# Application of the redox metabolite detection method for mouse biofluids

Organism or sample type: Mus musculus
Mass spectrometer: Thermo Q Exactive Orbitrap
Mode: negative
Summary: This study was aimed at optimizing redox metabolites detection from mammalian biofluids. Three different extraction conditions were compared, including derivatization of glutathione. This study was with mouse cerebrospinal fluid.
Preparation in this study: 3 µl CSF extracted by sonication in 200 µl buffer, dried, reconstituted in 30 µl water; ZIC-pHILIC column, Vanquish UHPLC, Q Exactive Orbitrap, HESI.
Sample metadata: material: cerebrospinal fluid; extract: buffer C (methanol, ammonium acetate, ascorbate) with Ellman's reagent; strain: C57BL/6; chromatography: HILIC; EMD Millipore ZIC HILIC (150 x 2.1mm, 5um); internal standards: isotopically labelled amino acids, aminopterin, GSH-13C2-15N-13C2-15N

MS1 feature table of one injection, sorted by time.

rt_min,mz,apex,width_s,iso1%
7.60,422.999,9.5e4,4,-
7.60,408.984,6.3e4,6,-
7.61,91.023,8.9e5,7,-
7.61,89.025,6.6e5,7,-
7.61,138.021,6.3e5,9,-
7.61,78.919,8.6e4,7,-
7.63,143.109,6.2e5,15,-
7.63,145.015,4.3e5,11,-
7.63,130.016,3.6e5,15,-
7.63,121.030,3.2e5,9,-
7.63,101.025,3.2e5,9,-
7.63,80.917,1.8e5,6,-
7.63,112.989,1.7e5,6,-
7.63,88.005,1.6e5,30,-
7.63,341.835,1.4e5,9,-
7.63,339.837,7.1e4,11,-
7.66,177.094,2.6e5,38,-
7.66,197.980,1.4e5,6,-
7.66,235.173,8.5e4,102,24
7.66,303.038,5.6e4,15,-
7.68,89.025,5.8e5,5,-
7.68,118.043,5.4e4,11,-
7.71,190.098,1.1e5,9,-
7.73,103.005,4.3e5,9,-
7.73,99.010,3.6e5,8,-
7.73,115.079,3.5e5,6,-
7.73,100.987,1.9e5,15,-
7.73,110.026,1.6e5,12,-
7.73,152.983,1.2e5,9,-
7.73,197.999,1.1e5,8,-
7.75,254.936,5.8e4,14,-
7.76,295.890,1.1e5,8,-
7.76,252.938,7.1e4,16,-
7.76,297.887,7.0e4,8,-
7.76,290.958,5.9e4,18,-
7.76,288.960,5.8e4,21,-
7.78,157.126,5.9e5,14,-
7.78,112.990,1.7e5,8,-
7.78,166.057,1.5e5,23,-
7.78,144.113,5.4e4,26,-
7.80,458.915,1.0e5,4,-
7.80,409.048,7.8e4,3,-
7.81,364.996,8.1e5,3,-
7.81,260.996,7.8e5,3,9
7.81,89.026,6.1e5,11,-
7.81,350.980,5.7e5,3,13
7.81,110.992,5.6e5,6,-
7.81,138.022,4.7e5,14,-
7.81,321.989,4.2e5,3,-
7.81,276.991,3.7e5,3,-
7.81,275.983,3.0e5,3,-
7.81,416.952,3.0e5,3,11
7.81,178.995,2.9e5,6,-
7.81,303.978,2.9e5,3,-
7.81,76.971,2.6e5,51,-
7.81,184.964,2.3e5,6,-
7.81,273.979,2.1e5,3,-
7.81,277.999,2.0e5,3,-
7.81,148.996,1.8e5,6,-
7.81,380.991,1.7e5,26,-
7.81,365.980,1.7e5,3,-
7.81,101.062,1.7e5,78,-
7.81,275.017,1.6e5,4,-
7.81,362.998,1.6e5,4,-
7.81,261.983,1.6e5,3,-
7.81,335.021,1.4e5,3,-
7.81,587.000,1.4e5,4,-
7.81,398.961,1.4e5,3,-
7.81,231.992,1.3e5,3,-
7.81,292.968,1.3e5,3,-
7.81,193.010,1.2e5,6,-
7.81,196.986,1.2e5,73,-
7.81,332.067,1.1e5,5,-
7.81,231.985,1.1e5,4,-
7.81,84.010,1.0e5,71,-
7.81,330.051,9.9e4,4,-
7.81,277.947,9.7e4,4,-
7.81,338.962,9.1e4,4,-
7.81,531.949,8.8e4,4,-
7.81,154.987,8.7e4,6,-
7.81,379.012,8.6e4,4,-
7.81,381.975,7.8e4,4,-
7.81,423.002,7.7e4,5,-
7.81,410.964,7.3e4,4,-
7.81,408.986,6.7e4,3,-
7.81,98.026,6.5e4,63,-
7.81,124.996,6.4e4,8,-
7.81,128.999,6.0e4,20,-
7.81,274.003,5.9e4,3,-
7.81,314.056,5.8e4,3,-
7.83,135.973,7.4e5,12,-
7.83,87.010,4.2e5,6,-
7.83,395.005,2.8e5,6,-
7.83,128.037,2.7e5,23,-
7.83,395.025,1.5e5,3,-
7.83,168.084,1.5e5,155,-
7.86,111.010,9.9e5,8,-
7.86,143.000,7.9e5,8,-
7.86,85.031,3.1e5,8,-
7.86,167.023,3.1e5,9,-
